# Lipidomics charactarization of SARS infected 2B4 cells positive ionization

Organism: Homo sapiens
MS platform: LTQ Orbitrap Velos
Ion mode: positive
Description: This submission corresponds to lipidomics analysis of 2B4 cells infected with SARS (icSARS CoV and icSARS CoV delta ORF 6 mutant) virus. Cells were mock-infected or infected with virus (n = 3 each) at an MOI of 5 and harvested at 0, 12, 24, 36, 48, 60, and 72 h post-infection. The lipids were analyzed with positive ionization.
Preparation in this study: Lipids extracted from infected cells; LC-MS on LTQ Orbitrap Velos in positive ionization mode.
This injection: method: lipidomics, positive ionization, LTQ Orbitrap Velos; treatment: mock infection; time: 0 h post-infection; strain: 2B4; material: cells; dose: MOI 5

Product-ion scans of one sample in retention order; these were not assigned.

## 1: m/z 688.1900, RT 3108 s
221.022 / 2
222.042 / 1
223.022 / 3
283.020 / 2
297.025 / 2
340.981 / 4
341.997 / 6
342.990 / 16
344.003 / 7
344.984 / 7
355.035 / 7
356.049 / 6
357.046 / 22
358.039 / 10
359.056 / 11
364.285 / 2
429.064 / 15
430.091 / 24
431.083 / 100
432.064 / 57
433.047 / 89
433.677 / 3
447.119 / 2
448.182 / 2
449.078 / 3
655.109 / 3
670.257 / 1
671.183 / 4

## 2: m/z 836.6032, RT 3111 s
184.015 / 39
184.986 / 2
651.561 / 100
652.671 / 2
653.603 / 3
681.593 / 2
695.657 / 1
749.527 / 1
776.619 / 4
777.573 / 16
778.538 / 2

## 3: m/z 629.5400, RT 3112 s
163.100 / 2
173.091 / 3
175.148 / 2
177.076 / 3
189.086 / 3
201.122 / 2
203.196 / 4
205.104 / 2
264.286 / 2
267.237 / 5
269.223 / 2
270.184 / 4
271.284 / 10
289.180 / 8
327.308 / 4
339.223 / 2
341.274 / 100
342.271 / 45
343.282 / 26
345.225 / 24
346.254 / 2
377.300 / 4
395.239 / 3
555.505 / 5
573.536 / 4
611.516 / 6
612.420 / 4
613.289 / 2

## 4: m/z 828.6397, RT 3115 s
184.008 / 100
184.906 / 4
504.400 / 1
564.494 / 1
627.566 / 4
628.589 / 6
629.582 / 56
630.560 / 2
643.584 / 8
666.740 / 3
687.555 / 2
730.717 / 1
768.639 / 2
769.535 / 12
770.662 / 3
785.591 / 5
786.657 / 1
810.677 / 4
811.554 / 2

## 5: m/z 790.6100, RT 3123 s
184.022 / 61
184.997 / 14
185.993 / 5
406.339 / 2
591.571 / 2
605.556 / 100
606.345 / 1
649.532 / 12
731.458 / 3
747.524 / 3

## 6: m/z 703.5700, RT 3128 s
184.006 / 100
184.826 / 2
339.243 / 11
340.255 / 14
364.250 / 50
365.247 / 46
390.268 / 2
391.258 / 2
392.295 / 2
393.261 / 2
591.366 / 1
647.445 / 4
685.576 / 29
703.563 / 1

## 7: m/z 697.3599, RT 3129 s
209.166 / 1
305.317 / 20
311.388 / 3
323.297 / 95
324.346 / 1
339.960 / 20
551.527 / 2
573.579 / 5
585.411 / 8
599.497 / 3
641.479 / 100
642.295 / 2
677.630 / 1
679.521 / 16
680.341 / 83

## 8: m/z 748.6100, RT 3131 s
184.004 / 98
185.013 / 19
185.978 / 8
266.215 / 2
359.211 / 1
364.226 / 81
385.251 / 30
388.320 / 1
390.228 / 6
563.593 / 2
605.557 / 9
606.588 / 13
607.562 / 100
608.324 / 2
661.460 / 1
705.569 / 3
730.501 / 13

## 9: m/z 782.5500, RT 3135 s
184.027 / 57
294.296 / 1
295.339 / 1
365.351 / 1
389.283 / 21
390.284 / 39
391.279 / 26
392.273 / 68
393.271 / 100
394.272 / 54
513.363 / 2
514.399 / 2
526.411 / 1
577.653 / 1
599.508 / 17
602.651 / 6
620.626 / 2
627.560 / 7
640.620 / 2
641.578 / 34
722.509 / 1
723.496 / 98
724.464 / 4
764.599 / 28
782.560 / 4

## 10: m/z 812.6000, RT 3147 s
184.010 / 49
184.950 / 4
207.963 / 2
341.346 / 2
605.655 / 2
613.599 / 2
627.572 / 100
628.595 / 4
629.600 / 2
671.617 / 2
714.737 / 1
725.525 / 3
752.548 / 8
753.547 / 10
794.729 / 3

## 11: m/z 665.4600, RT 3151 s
552.348 / 5
553.327 / 12
607.504 / 1
608.435 / 21
609.411 / 100
630.539 / 1

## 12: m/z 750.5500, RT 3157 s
184.008 / 6
184.991 / 2
186.015 / 1
266.229 / 3
292.318 / 1
359.223 / 9
361.250 / 17
364.216 / 100
365.216 / 6
366.281 / 3
386.237 / 2
387.256 / 44
390.242 / 66
391.227 / 1
392.256 / 32
609.534 / 16
626.634 / 2
707.571 / 5
732.544 / 29
750.545 / 1

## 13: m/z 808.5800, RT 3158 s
184.053 / 100
185.108 / 2
390.393 / 2
391.393 / 2
392.375 / 3
393.401 / 6
394.309 / 2
416.317 / 2
417.361 / 2
418.363 / 2
419.405 / 3
420.418 / 2
422.456 / 2
522.340 / 1
537.567 / 2
616.580 / 3
623.621 / 4
625.547 / 11
628.648 / 45
630.661 / 6
639.582 / 3
646.675 / 22
653.682 / 2
667.623 / 20
748.666 / 4
749.552 / 63
750.554 / 3
790.699 / 7

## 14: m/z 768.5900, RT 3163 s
184.015 / 14
341.268 / 1
364.242 / 2
378.259 / 1
392.265 / 2
406.293 / 1
627.551 / 100
628.215 / 5
709.545 / 11
725.514 / 3
750.556 / 1

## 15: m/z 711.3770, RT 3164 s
265.284 / 1
292.331 / 2
294.355 / 1
311.306 / 1
319.370 / 18
337.305 / 100
339.966 / 23
351.317 / 1
425.499 / 1
475.385 / 1
564.604 / 3
565.633 / 1
575.570 / 2
586.589 / 2
587.669 / 2
590.847 / 1
591.687 / 1
613.594 / 2
652.569 / 1
655.525 / 12
675.645 / 1
692.522 / 3
694.235 / 79

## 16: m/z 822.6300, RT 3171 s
184.013 / 100
185.052 / 2
510.289 / 1
526.300 / 4
549.588 / 2
551.527 / 2
554.431 / 1
637.562 / 5
639.605 / 3
681.596 / 75
762.561 / 3
763.573 / 26
764.582 / 3
804.615 / 2
805.705 / 1
822.642 / 5

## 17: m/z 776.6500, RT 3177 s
184.008 / 100
184.999 / 22
185.985 / 9
294.283 / 2
385.249 / 32
387.262 / 5
390.252 / 14
391.304 / 1
392.288 / 92
577.536 / 6
591.528 / 9
635.554 / 5
652.698 / 1
733.529 / 9
758.556 / 18
776.639 / 2

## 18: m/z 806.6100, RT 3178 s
184.009 / 23
294.263 / 3
361.243 / 15
385.253 / 4
386.264 / 6
387.260 / 4
389.273 / 3
390.294 / 2
392.285 / 100
415.287 / 49
417.336 / 1
418.287 / 10
420.317 / 15
421.300 / 22
422.317 / 13
446.325 / 90
484.291 / 1
538.305 / 2
606.597 / 1
607.584 / 4
651.684 / 1
665.626 / 22
747.527 / 6
762.562 / 1
763.629 / 2
787.775 / 1
788.609 / 32
789.584 / 1

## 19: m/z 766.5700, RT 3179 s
184.004 / 41
361.227 / 3
378.211 / 9
379.155 / 1
389.303 / 2
406.285 / 16
480.341 / 1
526.413 / 5
611.641 / 1
625.534 / 100
626.527 / 1
642.636 / 2
706.494 / 1
707.499 / 20
723.598 / 3
748.584 / 6
749.584 / 3

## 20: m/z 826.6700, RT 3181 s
184.017 / 17
185.068 / 4
341.371 / 2
627.546 / 100
628.628 / 2
641.637 / 3
646.670 / 3
664.765 / 1
685.653 / 9
703.656 / 2
725.589 / 2
767.612 / 8
768.562 / 2
771.628 / 2
783.575 / 15
784.659 / 6
808.664 / 22

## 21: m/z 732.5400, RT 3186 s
184.007 / 100
184.995 / 1
339.277 / 11
340.265 / 16
341.241 / 8
364.227 / 11
365.242 / 18
366.227 / 7
367.302 / 3
368.337 / 4
369.279 / 3
391.317 / 2
392.285 / 45
393.260 / 73
394.275 / 45
496.367 / 2
591.576 / 24
714.584 / 28

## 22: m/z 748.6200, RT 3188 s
184.040 / 100
184.974 / 10
186.048 / 3
364.282 / 24
385.264 / 10
390.289 / 2
510.444 / 1
605.608 / 2
606.596 / 2
607.603 / 19
730.545 / 5

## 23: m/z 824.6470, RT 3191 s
184.008 / 100
185.008 / 4
510.345 / 1
551.622 / 2
625.541 / 7
639.575 / 5
641.568 / 2
682.642 / 2
683.616 / 74
764.589 / 7
765.568 / 15
766.691 / 2
806.537 / 2
807.485 / 2
824.652 / 6

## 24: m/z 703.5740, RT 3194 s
183.998 / 100
339.229 / 7
340.251 / 9
364.218 / 34
365.214 / 29
390.264 / 1
391.236 / 1
392.314 / 1
393.315 / 1
685.530 / 22

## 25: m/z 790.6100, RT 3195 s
183.971 / 40
184.953 / 11
186.021 / 4
406.243 / 1
591.583 / 2
605.548 / 100
649.496 / 10
731.554 / 2
747.461 / 4

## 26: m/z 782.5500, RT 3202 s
184.019 / 33
184.971 / 1
362.262 / 1
389.325 / 2
390.261 / 12
391.302 / 2
392.259 / 5
393.300 / 12
394.301 / 5
420.319 / 4
421.310 / 6
422.317 / 4
444.355 / 1
599.520 / 8
602.572 / 9
620.614 / 3
627.544 / 3
641.591 / 100
642.198 / 4
723.495 / 58
724.522 / 3
764.587 / 6

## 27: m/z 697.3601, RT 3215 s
209.201 / 1
305.261 / 14
311.294 / 2
323.281 / 68
339.955 / 14
529.416 / 3
547.157 / 1
557.374 / 4
573.550 / 4
585.421 / 12
599.515 / 3
613.599 / 1
623.547 / 4
637.027 / 1
641.480 / 100
679.444 / 26
680.334 / 60

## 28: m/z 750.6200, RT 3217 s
184.034 / 100
185.020 / 29
185.998 / 12
266.227 / 2
359.222 / 6
361.252 / 12
364.226 / 77
365.259 / 5
366.234 / 2
385.259 / 1
386.297 / 1
387.273 / 34
390.247 / 50
391.226 / 1
392.293 / 24
510.285 / 2
512.428 / 1
609.569 / 9
626.527 / 2
707.531 / 3
732.538 / 25
750.625 / 2

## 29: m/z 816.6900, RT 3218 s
183.990 / 100
184.984 / 22
185.990 / 12
186.979 / 2
605.533 / 1
631.578 / 9
675.556 / 1
757.492 / 8
773.531 / 2
797.715 / 8
798.691 / 16

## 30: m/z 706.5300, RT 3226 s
184.022 / 100
185.002 / 5
266.260 / 1
313.267 / 1
314.251 / 2
315.269 / 1
365.338 / 2
366.244 / 1
392.286 / 7
393.288 / 12
394.283 / 8
565.569 / 33
566.258 / 1
688.613 / 6

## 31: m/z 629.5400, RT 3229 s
173.102 / 3
201.099 / 7
203.081 / 4
215.116 / 8
229.127 / 5
264.211 / 5
267.211 / 4
271.185 / 6
287.177 / 3
289.194 / 3
295.197 / 17
297.239 / 4
313.212 / 52
331.229 / 4
341.290 / 62
342.288 / 30
343.278 / 17
345.253 / 15
369.257 / 6
377.208 / 4
387.264 / 73
388.180 / 3
389.293 / 84
519.567 / 3
537.501 / 5
610.779 / 3
611.559 / 100
612.587 / 10

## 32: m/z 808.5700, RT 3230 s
184.011 / 98
185.010 / 3
264.223 / 3
387.266 / 14
388.291 / 22
389.284 / 13
393.318 / 3
420.314 / 42
421.320 / 70
422.328 / 37
446.346 / 6
447.348 / 14
448.317 / 7
537.548 / 3
616.693 / 6
623.601 / 4
625.621 / 14
628.604 / 100
629.227 / 5
630.647 / 13
646.630 / 42
666.609 / 4
667.622 / 87
748.524 / 4
749.535 / 78
750.481 / 3
789.668 / 6
790.639 / 26

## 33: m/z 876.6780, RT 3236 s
183.997 / 100
184.837 / 2
564.548 / 2
575.620 / 2
577.589 / 19
579.635 / 1
590.644 / 2
603.573 / 8
605.678 / 1
677.729 / 1
690.823 / 2
691.691 / 11
693.707 / 3
717.842 / 1
733.782 / 4
734.959 / 4
735.652 / 47
736.569 / 1
740.695 / 1
745.600 / 6
775.644 / 2
791.690 / 1
794.665 / 1
817.683 / 3
818.585 / 1
841.825 / 2
858.554 / 3
859.717 / 7

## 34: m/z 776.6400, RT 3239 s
184.016 / 100
184.994 / 26
186.008 / 8
385.251 / 11
387.306 / 2
390.242 / 5
392.276 / 28
577.511 / 2
591.547 / 2
635.553 / 2
652.613 / 19
733.499 / 4
758.558 / 6

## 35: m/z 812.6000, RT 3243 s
183.996 / 40
185.014 / 3
207.938 / 2
341.242 / 1
605.537 / 2
613.542 / 1
627.549 / 100
628.595 / 2
629.535 / 2
631.688 / 1
671.595 / 6
714.600 / 2
725.551 / 3
752.541 / 7
753.544 / 16
754.664 / 1
794.751 / 3

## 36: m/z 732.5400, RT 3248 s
184.039 / 73
339.283 / 2
340.285 / 4
341.283 / 2
364.264 / 1
365.247 / 2
366.248 / 1
392.284 / 10
393.290 / 16
394.276 / 10
591.585 / 100
592.260 / 4
714.587 / 6

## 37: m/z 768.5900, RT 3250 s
184.022 / 21
341.261 / 1
392.297 / 3
406.305 / 1
627.535 / 100
628.186 / 5
709.521 / 13
725.529 / 3
750.610 / 1

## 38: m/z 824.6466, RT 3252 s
184.003 / 100
185.057 / 2
538.498 / 2
551.508 / 2
625.510 / 4
639.565 / 3
641.604 / 1
683.599 / 19
764.585 / 4
765.577 / 5
807.546 / 1

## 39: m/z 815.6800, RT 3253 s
184.008 / 100
184.983 / 23
185.989 / 6
629.562 / 1
630.545 / 15
756.522 / 2
757.530 / 1
796.803 / 3
797.709 / 21

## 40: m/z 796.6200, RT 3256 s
183.995 / 71
184.985 / 3
510.433 / 1
523.588 / 2
591.636 / 2
613.584 / 3
615.612 / 2
616.611 / 4
634.684 / 2
654.694 / 1
655.584 / 57
736.682 / 8
737.547 / 100
738.630 / 2
753.450 / 2
778.605 / 1
779.601 / 1

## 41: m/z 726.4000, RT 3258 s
238.253 / 1
333.353 / 9
334.316 / 23
339.966 / 20
340.949 / 6
351.344 / 33
352.333 / 100
362.323 / 3
363.271 / 12
364.241 / 38
365.225 / 11
366.249 / 5
369.414 / 1
390.333 / 4
585.542 / 7
628.563 / 2
666.583 / 5
667.506 / 7
670.629 / 2
682.478 / 1
683.589 / 5
707.380 / 3
708.693 / 23
709.387 / 72

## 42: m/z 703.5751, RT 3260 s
184.048 / 100
339.267 / 7
340.282 / 9
364.249 / 32
365.252 / 28
390.288 / 1
391.336 / 1
685.576 / 23

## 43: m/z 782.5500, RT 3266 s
184.024 / 32
264.243 / 1
361.259 / 1
362.247 / 2
363.233 / 1
364.242 / 6
390.273 / 7
391.315 / 7
392.263 / 20
393.273 / 6
394.274 / 2
419.332 / 4
420.315 / 6
421.309 / 9
422.321 / 5
446.341 / 3
590.604 / 2
599.532 / 13
602.600 / 38
604.626 / 5
620.617 / 17
627.553 / 3
641.587 / 100
642.238 / 4
722.507 / 2
723.518 / 73
763.616 / 1
764.606 / 9

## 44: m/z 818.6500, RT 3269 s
184.001 / 100
184.999 / 18
185.979 / 5
235.972 / 1
385.324 / 2
434.330 / 8
547.519 / 1
552.448 / 1
619.650 / 2
633.594 / 21
677.585 / 5
703.546 / 2
758.577 / 1
759.518 / 15
760.548 / 1
775.562 / 3
800.683 / 4
801.707 / 1

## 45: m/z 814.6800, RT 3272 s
184.009 / 100
184.977 / 11
629.570 / 19
673.603 / 1
755.625 / 2
771.544 / 1
795.712 / 1
796.702 / 24

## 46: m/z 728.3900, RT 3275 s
184.087 / 2
333.355 / 7
334.318 / 24
335.358 / 5
336.345 / 4
337.266 / 13
339.258 / 19
340.010 / 4
341.096 / 4
341.997 / 17
342.964 / 6
351.311 / 33
352.345 / 100
353.355 / 20
354.340 / 18
364.218 / 12
365.292 / 5
366.358 / 2
390.264 / 94
391.332 / 2
392.288 / 51
545.543 / 2
587.563 / 5
668.495 / 12
669.505 / 17
685.549 / 7
710.507 / 34
711.353 / 92

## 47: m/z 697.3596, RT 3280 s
151.127 / 2
305.291 / 15
311.370 / 4
323.284 / 100
339.966 / 19
417.327 / 2
473.320 / 2
513.540 / 1
529.433 / 6
551.713 / 3
567.558 / 2
573.509 / 15
577.559 / 2
585.403 / 7
599.514 / 9
623.562 / 6
637.483 / 2
638.534 / 4
640.614 / 2
641.548 / 87
642.551 / 2
650.400 / 2
651.642 / 1
653.479 / 2
669.460 / 1
679.516 / 56
680.294 / 84
680.963 / 6

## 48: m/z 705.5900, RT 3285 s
184.012 / 100
185.017 / 7
186.007 / 2
313.312 / 2
314.313 / 2
364.275 / 3
365.301 / 4
366.316 / 2
392.263 / 13
393.276 / 12
564.598 / 5
579.380 / 3
649.443 / 1
687.604 / 13

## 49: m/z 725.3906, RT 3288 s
237.293 / 1
333.338 / 24
340.000 / 21
351.344 / 100
364.318 / 2
365.312 / 2
368.403 / 1
708.300 / 64

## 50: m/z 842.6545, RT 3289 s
183.987 / 100
459.240 / 2
504.359 / 1
505.215 / 2
578.470 / 2
656.691 / 1
657.568 / 12
782.666 / 2
783.561 / 6
784.618 / 1
787.373 / 13
799.659 / 1
824.084 / 2
824.872 / 2
825.609 / 2

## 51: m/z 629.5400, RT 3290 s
262.205 / 42
263.212 / 24
264.217 / 14
265.215 / 7
267.211 / 3
271.197 / 7
280.227 / 5
289.262 / 4
313.273 / 4
341.279 / 67
342.293 / 33
343.282 / 18
345.252 / 17
377.228 / 6
383.318 / 7
384.304 / 11
387.349 / 3
389.325 / 5
411.322 / 4
412.317 / 6
467.425 / 5
468.407 / 14
555.622 / 3
598.625 / 5
599.611 / 14
610.617 / 28
611.600 / 100
612.571 / 6
